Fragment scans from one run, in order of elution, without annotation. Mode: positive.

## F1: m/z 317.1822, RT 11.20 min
97.966 (118), 105.069 (85), 109.106 (87), 116.982 (105), 131.013 (107), 131.095 (104), 152.148 (118), 153.023 (89), 173.029 (82), 191.066 (109), 213.090 (124), 223.168 (100), 226.136 (87), 227.047 (80), 230.893 (124), 235.057 (104), 239.142 (107), 240.100 (74), 245.110 (104), 259.167 (111), 265.073 (125), 269.162 (93), 270.234 (85), 274.876 (102), 279.233 (167), 303.187 (94), 315.234 (100), 317.179 (999)

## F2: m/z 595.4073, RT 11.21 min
107.088 (82), 119.012 (56), 169.052 (61), 183.034 (70), 245.081 (57), 246.070 (46), 253.160 (89), 268.271 (67), 278.279 (56), 293.190 (56), 298.149 (46), 301.201 (54), 302.202 (61), 317.178 (999), 317.391 (48), 318.181 (222), 319.166 (50), 321.172 (60), 323.202 (58), 335.189 (512), 336.192 (127), 387.315 (57), 455.328 (61), 549.316 (53), 571.834 (47), 584.365 (61), 593.358 (56), 593.498 (55)

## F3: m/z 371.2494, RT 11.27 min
135.123 (369), 163.947 (362), 168.936 (391), 177.954 (355), 260.935 (376), 264.269 (999), 271.246 (427), 276.919 (362), 296.180 (369), 306.216 (384), 307.007 (470), 312.204 (405), 326.137 (427), 327.994 (384), 329.246 (369), 330.196 (384), 330.239 (369), 337.264 (362), 339.003 (463), 341.991 (463), 348.425 (536), 348.998 (442), 349.094 (376), 350.404 (398), 351.896 (384), 352.329 (405), 361.026 (572), 371.249 (803)

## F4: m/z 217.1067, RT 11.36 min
97.991 (82), 100.991 (75), 117.068 (46), 131.002 (51), 140.909 (66), 146.087 (90), 147.989 (72), 167.086 (86), 177.957 (77), 184.126 (74), 191.222 (43), 192.013 (53), 195.084 (93), 201.128 (72), 215.038 (80), 215.067 (66), 217.104 (999)

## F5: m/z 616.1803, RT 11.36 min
123.007 (154), 177.116 (140), 190.920 (118), 220.944 (142), 238.137 (123), 242.933 (113), 290.226 (144), 313.256 (118), 319.778 (118), 321.856 (116), 327.227 (142), 335.836 (137), 413.774 (149), 473.208 (120), 498.158 (149), 499.177 (132), 504.825 (125), 541.791 (140), 555.303 (156), 557.160 (626), 558.171 (279), 559.177 (154), 571.762 (128), 579.349 (123), 590.191 (200), 599.306 (128), 614.176 (205), 616.173 (999)

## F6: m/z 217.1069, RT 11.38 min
122.023 (99), 125.040 (97), 155.038 (54), 155.085 (87), 181.103 (45), 191.110 (118), 202.958 (99), 217.104 (999)

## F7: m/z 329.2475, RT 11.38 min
163.107 (89), 173.983 (85), 175.953 (115), 178.119 (52), 190.923 (73), 213.145 (151), 225.114 (75), 233.890 (101), 238.164 (91), 249.230 (83), 262.046 (66), 273.235 (111), 286.312 (133), 287.227 (119), 289.251 (91), 308.201 (103), 317.685 (129), 327.231 (177), 329.244 (999)

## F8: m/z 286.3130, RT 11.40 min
109.101 (46), 117.066 (38), 117.090 (51), 119.081 (38), 158.963 (40), 162.059 (43), 163.143 (43), 169.101 (31), 171.110 (40), 175.153 (40), 177.124 (31), 182.958 (29), 183.115 (47), 187.152 (44), 189.158 (26), 198.133 (31), 215.178 (42), 219.895 (32), 220.932 (28), 225.171 (57), 230.101 (33), 233.093 (38), 267.183 (34), 267.890 (52), 268.180 (35), 278.846 (45), 284.202 (65), 286.309 (999)

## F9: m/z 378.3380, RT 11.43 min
143.994 (101), 160.921 (88), 184.081 (89), 190.041 (91), 196.959 (141), 212.011 (84), 239.943 (107), 246.910 (103), 250.983 (101), 263.071 (105), 294.125 (116), 295.919 (88), 297.925 (126), 313.200 (120), 316.887 (107), 327.306 (84), 335.173 (82), 336.884 (91), 338.339 (89), 345.256 (103), 348.184 (86), 349.950 (110), 369.263 (127), 371.745 (97), 375.940 (86), 376.260 (103), 376.312 (93), 378.334 (999)

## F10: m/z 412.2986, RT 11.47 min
133.104 (111), 143.084 (124), 155.028 (101), 166.061 (122), 174.948 (132), 208.904 (103), 232.929 (126), 239.237 (94), 282.845 (103), 295.190 (90), 303.215 (143), 313.200 (90), 319.195 (172), 323.237 (126), 351.661 (115), 354.323 (162), 360.259 (90), 369.841 (111), 372.283 (157), 372.763 (111), 376.319 (999), 376.376 (122), 377.320 (336), 387.241 (107), 388.277 (149), 390.274 (101), 395.291 (105), 412.297 (239)

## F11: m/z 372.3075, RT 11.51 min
102.922 (723), 132.098 (531), 174.945 (670), 180.956 (531), 203.963 (542), 204.194 (670), 208.962 (553), 217.200 (617), 220.944 (701), 247.937 (574), 248.928 (531), 252.919 (691), 289.979 (638), 311.189 (574), 312.197 (765), 315.196 (531), 320.992 (712), 322.124 (744), 329.251 (584), 330.251 (999), 331.259 (584), 347.994 (584), 348.187 (627), 349.001 (574), 349.991 (765), 360.138 (744), 370.258 (648)

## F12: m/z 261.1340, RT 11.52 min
121.108 (69), 133.099 (57), 142.991 (77), 161.133 (86), 176.965 (92), 178.903 (58), 185.932 (40), 191.167 (49), 204.991 (86), 208.887 (54), 218.134 (60), 222.186 (98), 223.159 (81), 230.101 (60), 234.106 (106), 237.124 (124), 238.954 (60), 243.054 (69), 259.119 (78), 261.132 (999)

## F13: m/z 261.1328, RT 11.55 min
156.039 (76), 156.895 (93), 161.070 (114), 189.068 (74), 192.079 (109), 192.946 (53), 203.137 (98), 210.013 (121), 217.133 (89), 223.127 (56), 224.911 (91), 231.156 (112), 236.139 (61), 245.228 (91), 259.209 (86), 259.281 (93), 261.131 (999)

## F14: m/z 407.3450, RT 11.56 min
146.961 (89), 155.073 (99), 180.956 (76), 182.095 (104), 188.915 (96), 207.088 (86), 210.960 (80), 215.114 (85), 222.123 (90), 231.129 (118), 237.115 (93), 243.123 (73), 250.136 (73), 252.002 (77), 252.129 (260), 253.125 (71), 259.138 (105), 268.959 (74), 278.893 (79), 282.136 (206), 324.091 (86), 333.241 (82), 344.181 (70), 355.733 (104), 364.149 (70), 367.831 (73), 387.288 (85), 407.341 (999)

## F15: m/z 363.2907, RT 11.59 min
96.092 (154), 135.118 (107), 199.093 (115), 207.030 (100), 210.005 (148), 226.954 (113), 237.106 (86), 242.983 (78), 243.104 (113), 250.939 (62), 257.111 (115), 276.860 (55), 277.194 (111), 281.038 (125), 295.201 (78), 296.101 (68), 305.249 (113), 319.141 (103), 321.246 (105), 325.214 (76), 334.907 (88), 339.215 (62), 356.240 (74), 359.934 (64), 361.144 (103), 361.310 (121), 363.286 (999)

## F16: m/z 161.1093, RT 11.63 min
93.059 (88), 101.947 (316), 103.053 (107), 105.065 (96), 106.067 (114), 107.059 (104), 107.074 (127), 115.051 (93), 115.958 (109), 118.064 (173), 119.058 (154), 119.090 (99), 120.078 (109), 128.062 (125), 130.068 (103), 130.954 (112), 131.018 (107), 131.056 (213), 132.057 (106), 134.095 (194), 139.065 (104), 145.075 (370), 146.084 (999), 147.085 (181), 147.969 (103), 155.056 (90), 159.086 (103), 161.107 (377)

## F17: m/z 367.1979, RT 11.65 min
97.970 (101), 105.003 (66), 109.100 (100), 127.013 (72), 131.013 (75), 132.997 (69), 133.030 (60), 137.024 (60), 151.004 (68), 185.140 (71), 193.133 (90), 205.056 (63), 210.065 (65), 215.058 (63), 221.086 (82), 227.060 (76), 243.091 (60), 249.085 (65), 250.076 (63), 267.086 (96), 277.065 (68), 287.193 (63), 295.054 (60), 295.146 (60), 309.216 (103), 329.246 (110), 365.136 (213), 367.194 (999)

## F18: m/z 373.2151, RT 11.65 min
118.997 (35), 131.045 (30), 143.084 (29), 183.953 (33), 201.038 (31), 209.120 (38), 227.921 (30), 259.167 (31), 306.941 (28), 313.915 (38), 327.659 (39), 329.983 (37), 330.185 (41), 338.661 (32), 348.998 (36), 356.146 (34), 367.197 (28), 371.187 (53), 371.263 (35), 373.211 (999)

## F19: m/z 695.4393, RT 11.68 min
152.020 (143), 186.075 (129), 191.104 (90), 238.948 (129), 239.053 (96), 247.248 (113), 260.094 (111), 284.132 (104), 287.254 (115), 365.148 (102), 367.193 (999), 368.196 (133), 369.223 (115), 371.193 (111), 374.225 (104), 376.167 (92), 377.744 (117), 381.101 (94), 385.216 (98), 400.224 (119), 457.232 (106), 499.148 (117), 551.544 (100), 567.127 (90), 584.962 (102), 597.986 (98), 630.208 (90), 632.173 (94)

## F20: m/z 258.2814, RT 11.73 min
109.099 (973), 114.105 (623), 129.069 (675), 132.109 (727), 134.107 (766), 145.100 (662), 168.099 (857), 175.897 (597), 197.146 (869), 225.984 (597), 240.887 (701), 256.180 (675), 256.273 (999)

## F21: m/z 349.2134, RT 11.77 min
53.948 (47), 159.111 (81), 171.030 (52), 179.018 (40), 184.072 (45), 215.062 (45), 223.139 (46), 232.938 (48), 236.169 (77), 249.925 (46), 264.274 (65), 267.167 (57), 271.092 (52), 280.088 (79), 281.151 (46), 289.288 (40), 291.992 (57), 306.263 (38), 307.255 (62), 308.984 (42), 309.217 (486), 310.220 (67), 323.071 (47), 327.236 (50), 328.240 (93), 343.192 (56), 347.200 (46), 349.210 (999)

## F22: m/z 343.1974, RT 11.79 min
119.013 (71), 125.095 (57), 133.000 (69), 135.120 (57), 137.131 (51), 161.132 (49), 169.156 (49), 169.985 (51), 175.046 (48), 175.146 (61), 181.107 (66), 185.051 (50), 189.063 (57), 196.038 (58), 207.142 (73), 211.060 (66), 217.074 (56), 219.193 (50), 235.105 (70), 235.167 (49), 247.139 (57), 268.160 (51), 269.230 (51), 287.242 (74), 305.172 (52), 305.241 (101), 341.271 (49), 343.193 (999)

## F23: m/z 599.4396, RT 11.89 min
167.040 (28), 169.034 (27), 186.122 (27), 217.068 (31), 253.144 (30), 297.156 (30), 303.215 (46), 319.195 (730), 320.197 (63), 320.279 (30), 321.221 (38), 322.242 (30), 323.216 (39), 337.205 (999), 337.388 (27), 338.209 (337), 339.216 (33), 341.208 (34), 355.214 (217), 360.217 (68), 370.346 (30), 378.232 (29), 539.334 (32), 584.460 (31), 597.077 (36), 597.519 (43), 597.568 (29), 599.434 (137)

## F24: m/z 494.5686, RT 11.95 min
139.148 (670), 172.122 (463), 173.079 (707), 181.130 (609), 185.926 (585), 210.905 (585), 216.093 (719), 232.944 (670), 262.920 (780), 268.907 (414), 270.977 (500), 335.289 (609), 365.137 (731), 393.287 (695), 402.996 (731), 407.966 (536), 408.167 (548), 415.947 (707), 418.317 (695), 420.236 (597), 435.006 (683), 449.355 (475), 449.984 (536), 451.226 (670), 453.410 (670), 477.334 (597), 477.787 (451), 491.773 (999)

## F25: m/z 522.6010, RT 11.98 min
157.017 (107), 164.879 (131), 184.074 (133), 268.842 (84), 289.203 (133), 308.107 (77), 315.242 (92), 353.233 (81), 354.252 (86), 354.720 (124), 359.266 (90), 369.214 (90), 372.156 (101), 389.209 (169), 453.258 (101), 454.190 (111), 457.334 (118), 463.196 (96), 478.339 (99), 478.857 (84), 483.262 (77), 493.111 (96), 506.310 (133), 507.422 (118), 519.262 (92), 520.269 (118), 520.374 (101), 522.596 (999)

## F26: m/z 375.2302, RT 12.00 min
101.939 (41), 128.055 (71), 135.030 (37), 166.013 (37), 197.935 (51), 201.044 (32), 207.007 (34), 214.015 (52), 229.124 (39), 256.110 (30), 290.281 (32), 293.207 (43), 308.984 (40), 316.158 (31), 327.897 (42), 331.108 (47), 334.164 (29), 335.154 (37), 337.169 (41), 337.202 (38), 343.233 (29), 344.199 (82), 350.740 (47), 369.202 (40), 373.082 (37), 373.254 (34), 373.278 (34), 375.227 (999)

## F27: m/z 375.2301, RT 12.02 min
120.965 (134), 133.122 (104), 147.113 (159), 168.117 (117), 172.885 (106), 205.053 (108), 212.037 (127), 239.090 (99), 263.094 (97), 270.146 (115), 289.244 (124), 290.216 (124), 297.208 (106), 311.231 (120), 311.989 (159), 315.069 (113), 331.221 (115), 332.138 (101), 335.220 (124), 337.202 (138), 349.980 (136), 351.057 (117), 353.174 (115), 359.255 (115), 361.008 (131), 363.041 (136), 373.227 (122), 375.227 (999)

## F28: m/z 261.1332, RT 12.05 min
175.143 (99), 194.940 (48), 203.140 (94), 211.024 (92), 222.180 (90), 234.033 (48), 245.240 (72), 246.232 (62), 259.087 (77), 259.206 (67), 259.285 (217), 261.131 (999)

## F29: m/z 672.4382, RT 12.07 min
90.971 (124), 184.069 (107), 283.268 (126), 300.232 (128), 301.174 (158), 315.921 (124), 319.042 (113), 350.185 (96), 356.191 (96), 365.266 (107), 408.891 (143), 438.187 (96), 471.867 (124), 513.113 (94), 517.912 (102), 553.158 (107), 601.901 (102), 607.765 (98), 616.161 (107), 617.182 (145), 631.688 (113), 652.769 (98), 652.947 (98), 669.421 (162), 670.367 (96), 670.458 (158), 670.522 (96), 672.432 (999)

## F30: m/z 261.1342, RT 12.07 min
96.088 (65), 152.888 (49), 162.940 (48), 184.886 (53), 199.174 (58), 203.140 (39), 216.026 (55), 217.861 (43), 222.188 (58), 237.904 (65), 258.274 (84), 259.207 (109), 259.260 (33), 259.285 (62), 261.131 (999)

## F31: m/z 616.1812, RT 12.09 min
107.969 (111), 178.113 (107), 181.106 (115), 184.072 (126), 197.982 (94), 247.095 (92), 266.176 (168), 280.988 (136), 282.163 (105), 308.191 (111), 327.198 (115), 329.136 (136), 344.233 (94), 391.931 (101), 433.932 (109), 464.238 (97), 497.368 (126), 498.162 (269), 535.376 (101), 557.161 (720), 557.322 (97), 558.166 (285), 559.173 (264), 612.445 (143), 613.282 (111), 613.376 (124), 614.500 (94), 616.173 (999)

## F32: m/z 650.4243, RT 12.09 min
135.007 (72), 158.966 (59), 176.066 (57), 210.192 (65), 221.228 (66), 274.171 (65), 281.121 (54), 311.080 (103), 311.255 (82), 314.226 (76), 347.215 (57), 361.231 (57), 369.221 (66), 406.970 (59), 414.739 (82), 443.238 (55), 470.248 (71), 515.880 (55), 558.492 (56), 603.064 (61), 635.345 (68), 644.512 (78), 647.418 (57), 647.448 (57), 647.927 (67), 648.344 (80), 648.471 (55), 650.424 (999)

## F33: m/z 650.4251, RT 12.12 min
90.984 (137), 161.017 (165), 184.072 (121), 200.948 (130), 213.125 (126), 239.241 (126), 268.261 (137), 270.980 (140), 283.254 (107), 331.159 (137), 336.161 (102), 342.209 (119), 345.179 (156), 363.215 (163), 374.934 (102), 380.946 (133), 422.197 (102), 446.866 (161), 452.834 (102), 466.844 (100), 483.200 (154), 512.946 (135), 518.134 (102), 577.463 (114), 610.186 (119), 647.403 (179), 648.502 (275), 650.419 (999)

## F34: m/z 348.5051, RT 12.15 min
149.092 (57), 163.079 (78), 176.122 (92), 191.900 (92), 205.110 (74), 250.255 (77), 259.119 (61), 288.922 (67), 289.254 (111), 291.231 (42), 301.205 (58), 305.245 (67), 306.108 (93), 309.219 (999), 310.221 (173), 311.179 (45), 324.733 (33), 326.316 (60), 327.227 (224), 328.225 (77), 335.286 (63), 342.142 (79), 345.241 (61), 345.363 (36)

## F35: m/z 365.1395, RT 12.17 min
105.071 (127), 109.849 (55), 132.998 (114), 135.079 (59), 158.958 (85), 171.061 (97), 194.934 (85), 226.023 (137), 232.140 (95), 247.239 (76), 252.878 (120), 264.264 (104), 287.075 (84), 296.923 (61), 305.854 (87), 308.827 (76), 309.215 (285), 321.132 (85), 322.142 (74), 323.912 (120), 325.207 (80), 327.245 (82), 337.158 (116), 337.209 (99), 345.319 (51), 362.241 (93), 363.215 (87), 365.136 (999)

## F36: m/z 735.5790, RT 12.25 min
109.101 (111), 124.998 (113), 184.073 (999), 185.079 (212), 192.184 (122), 227.171 (103), 233.127 (115), 260.958 (109), 274.995 (109), 315.006 (107), 351.217 (103), 380.247 (101), 380.954 (126), 406.974 (117), 423.359 (113), 462.186 (109), 506.754 (113), 529.754 (103), 577.535 (109), 590.561 (157), 645.144 (103), 660.287 (115), 695.806 (198), 706.519 (117), 715.780 (103), 731.598 (122), 733.486 (103), 735.572 (396)

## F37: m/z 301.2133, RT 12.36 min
103.081 (66), 106.946 (69), 107.084 (73), 155.175 (64), 166.167 (82), 177.158 (61), 222.236 (67), 226.229 (104), 231.159 (61), 238.226 (98), 243.138 (88), 248.157 (66), 251.163 (69), 257.242 (55), 257.942 (73), 258.130 (82), 258.252 (269), 259.253 (96), 260.255 (77), 262.078 (51), 275.259 (58), 276.262 (72), 277.257 (66), 283.127 (86), 299.157 (67), 299.249 (64), 299.277 (73), 301.213 (999)

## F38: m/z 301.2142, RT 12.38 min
164.151 (87), 184.896 (103), 187.861 (103), 192.104 (72), 211.122 (70), 213.218 (72), 215.190 (108), 240.242 (182), 241.242 (127), 242.756 (53), 257.245 (182), 258.251 (330), 259.256 (224), 260.254 (144), 261.965 (49), 265.106 (97), 272.171 (101), 275.256 (120), 276.198 (118), 276.262 (99), 276.740 (53), 277.264 (85), 299.149 (68), 301.210 (999)

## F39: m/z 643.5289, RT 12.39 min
102.946 (100), 133.099 (117), 226.957 (95), 238.069 (100), 298.279 (105), 301.071 (110), 301.212 (999), 302.213 (323), 302.371 (122), 304.221 (100), 306.174 (100), 315.203 (113), 323.232 (95), 340.198 (98), 345.203 (110), 353.189 (103), 365.303 (755), 366.308 (320), 367.308 (98), 373.205 (103), 376.317 (93), 385.730 (119), 387.288 (166), 425.322 (117), 461.224 (93), 600.964 (103), 640.602 (97), 641.399 (147)

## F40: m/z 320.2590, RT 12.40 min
139.145 (130), 149.133 (101), 169.081 (139), 200.139 (143), 202.134 (55), 231.062 (68), 239.160 (99), 252.907 (73), 279.229 (97), 316.105 (62), 320.257 (999)

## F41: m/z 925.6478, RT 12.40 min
181.095 (68), 221.116 (84), 235.094 (61), 255.207 (58), 287.230 (68), 354.327 (70), 365.221 (54), 365.313 (75), 369.187 (59), 470.260 (61), 537.413 (57), 541.351 (71), 553.246 (55), 569.191 (84), 570.373 (70), 579.478 (63), 584.707 (59), 595.361 (71), 615.171 (61), 616.171 (54), 647.410 (75), 650.787 (81), 810.550 (61), 858.650 (62), 921.997 (57), 923.029 (86), 923.591 (61), 925.640 (999)

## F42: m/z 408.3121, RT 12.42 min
94.025 (148), 135.001 (148), 150.089 (277), 151.094 (115), 152.069 (141), 164.103 (191), 178.120 (294), 179.132 (191), 180.095 (148), 192.133 (342), 204.020 (124), 206.146 (117), 221.174 (961), 222.182 (191), 236.160 (275), 237.166 (208), 248.165 (208), 250.177 (999), 251.181 (409), 253.160 (122), 254.168 (143), 266.177 (449), 294.159 (120), 301.212 (122), 331.217 (155), 362.301 (172), 380.363 (184), 406.414 (127)

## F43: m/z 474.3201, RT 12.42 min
108.044 (63), 135.002 (82), 138.000 (85), 181.122 (82), 184.072 (89), 191.044 (73), 200.952 (64), 227.930 (54), 228.215 (63), 235.973 (61), 247.233 (52), 250.183 (66), 251.037 (66), 270.982 (84), 280.188 (77), 283.251 (71), 287.949 (56), 328.297 (57), 329.246 (73), 362.302 (77), 403.304 (67), 435.284 (88), 438.254 (59), 454.818 (80), 471.323 (57), 471.363 (70), 472.278 (61), 474.315 (999)

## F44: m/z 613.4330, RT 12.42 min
123.160 (72), 135.000 (69), 183.158 (133), 223.091 (76), 226.948 (79), 231.943 (65), 250.177 (85), 281.151 (65), 284.176 (76), 331.021 (59), 336.168 (67), 338.332 (71), 343.222 (67), 374.876 (61), 378.255 (64), 411.866 (59), 447.202 (79), 465.328 (84), 471.876 (72), 479.829 (63), 497.332 (71), 498.193 (79), 521.141 (59), 557.172 (164), 558.191 (68), 559.320 (63), 611.514 (71), 613.427 (999)

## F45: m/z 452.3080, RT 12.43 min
145.093 (93), 151.131 (127), 153.109 (81), 173.014 (69), 203.143 (101), 227.038 (91), 228.110 (99), 250.180 (101), 309.327 (79), 314.847 (107), 336.325 (101), 338.347 (107), 358.305 (97), 366.911 (57), 370.201 (109), 390.227 (85), 409.245 (87), 410.817 (101), 412.990 (91), 413.271 (95), 414.346 (103), 415.253 (69), 424.785 (111), 432.825 (109), 442.698 (77), 449.272 (157), 450.294 (85), 452.305 (999)

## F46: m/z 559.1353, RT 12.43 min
90.972 (128), 150.124 (106), 155.070 (142), 161.126 (149), 173.082 (104), 174.078 (82), 221.083 (195), 229.968 (84), 238.939 (84), 270.974 (91), 301.239 (84), 374.698 (166), 391.352 (96), 405.193 (87), 431.220 (89), 473.299 (87), 476.852 (96), 493.337 (96), 494.128 (111), 496.693 (106), 498.211 (91), 512.459 (152), 513.383 (99), 516.414 (99), 556.364 (135), 557.171 (108), 557.354 (149), 559.130 (999)

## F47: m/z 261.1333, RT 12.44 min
147.817 (59), 148.937 (39), 222.186 (42), 226.891 (56), 230.095 (56), 240.196 (106), 246.039 (72), 257.137 (31), 259.084 (59), 259.113 (53), 259.280 (84), 261.131 (999)

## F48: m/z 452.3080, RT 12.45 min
135.000 (50), 177.137 (71), 220.043 (64), 232.050 (37), 243.942 (52), 245.144 (53), 301.139 (48), 305.235 (61), 314.946 (56), 329.813 (51), 341.146 (40), 357.278 (51), 358.301 (52), 365.103 (51), 365.312 (48), 370.213 (51), 401.312 (56), 407.319 (72), 411.244 (49), 416.248 (70), 417.312 (48), 431.882 (55), 436.327 (49), 441.104 (44), 450.255 (52), 450.293 (48), 450.364 (55), 452.303 (999)

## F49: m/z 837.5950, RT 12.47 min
125.002 (80), 146.981 (146), 184.074 (637), 226.958 (94), 289.996 (69), 303.981 (66), 377.249 (71), 444.308 (69), 453.860 (77), 466.888 (80), 481.217 (84), 522.597 (69), 575.758 (69), 585.502 (77), 611.426 (87), 612.263 (71), 629.534 (71), 640.840 (77), 652.617 (85), 669.924 (82), 707.155 (77), 757.815 (66), 770.523 (81), 775.527 (75), 780.671 (80), 833.586 (71), 835.686 (68), 837.588 (999)

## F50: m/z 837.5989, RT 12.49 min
133.081 (121), 134.999 (97), 184.073 (540), 184.883 (102), 185.075 (77), 226.951 (93), 262.939 (86), 337.154 (97), 353.904 (77), 366.789 (77), 387.911 (77), 390.298 (90), 400.109 (86), 474.166 (81), 479.372 (79), 493.186 (90), 493.310 (81), 497.345 (77), 595.177 (86), 650.858 (116), 652.703 (84), 663.418 (93), 772.780 (93), 833.562 (83), 834.594 (86), 835.674 (88), 835.724 (90), 837.590 (999)

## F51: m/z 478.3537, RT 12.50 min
153.129 (128), 154.049 (166), 172.120 (101), 173.072 (217), 194.115 (133), 217.104 (145), 229.208 (133), 258.198 (116), 269.057 (111), 319.230 (123), 335.217 (164), 357.232 (116), 362.851 (125), 391.191 (101), 431.361 (101), 433.020 (128), 433.252 (106), 440.356 (97), 450.090 (142), 450.153 (133), 452.495 (109), 457.364 (99), 457.726 (147), 463.736 (104), 465.280 (104), 475.330 (299), 476.327 (186), 478.349 (999)

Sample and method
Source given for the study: mixed oral bacterial isolates
Acquired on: maXis
Material: biofilm extract
Study: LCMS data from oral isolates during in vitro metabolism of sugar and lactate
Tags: oral bacteria
Repository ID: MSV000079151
